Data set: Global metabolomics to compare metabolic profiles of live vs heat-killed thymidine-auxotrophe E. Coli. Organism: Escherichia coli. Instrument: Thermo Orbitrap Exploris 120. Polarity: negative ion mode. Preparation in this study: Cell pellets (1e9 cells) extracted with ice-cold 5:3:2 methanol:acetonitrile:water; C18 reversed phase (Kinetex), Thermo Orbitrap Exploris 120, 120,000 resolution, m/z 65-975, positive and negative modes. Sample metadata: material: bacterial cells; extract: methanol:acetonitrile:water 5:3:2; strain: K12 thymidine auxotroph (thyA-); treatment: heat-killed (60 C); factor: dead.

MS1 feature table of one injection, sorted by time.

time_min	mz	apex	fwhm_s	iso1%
2.16	430.871	6.5e5	1	-
2.16	426.877	4.7e5	1	-
2.16	509.261	4.7e5	14	-
2.16	466.848	2.6e5	2	-
2.16	488.895	2.5e5	1	-
2.16	515.236	2.0e5	3	-
2.16	464.851	1.9e5	2	-
2.16	476.876	1.8e5	2	-
2.16	586.532	1.3e5	5	-
2.16	83.050	3.9e5	2	-
2.16	318.905	2.8e5	2	-
2.16	474.879	2.2e5	2	-
2.16	390.295	1.7e5	2	-
2.17	256.236	4.8e5	32	-
2.17	225.150	4.6e5	3	-
2.17	183.139	3.2e5	2	-
2.17	665.448	2.7e5	2	-
2.17	725.616	1.3e5	2	-
2.17	540.329	1.1e5	1	-
2.17	94.925	2.1e5	2	-
2.18	438.263	5.9e5	2	-
2.18	314.078	4.6e5	1	-
2.18	91.022	3.2e5	2	-
2.18	703.511	1.9e5	5	-
2.18	365.088	1.5e5	4	-
2.18	457.212	3.8e5	8	-
2.18	579.412	2.7e5	1	-
2.18	135.043	2.4e5	3	-
2.19	645.532	5.4e5	1	-
2.19	330.292	1.7e5	10	-
2.19	375.268	1.6e5	2	-
2.19	368.227	1.5e5	4	-
2.19	612.404	5.9e5	9	-
2.19	339.236	4.3e5	8	-
2.19	389.287	4.0e5	3	-
2.19	663.488	2.5e5	3	-
2.19	537.310	2.0e5	2	-
2.19	427.201	1.9e5	4	-
2.19	439.266	1.7e5	4	-
2.19	297.244	1.0e5	2	-
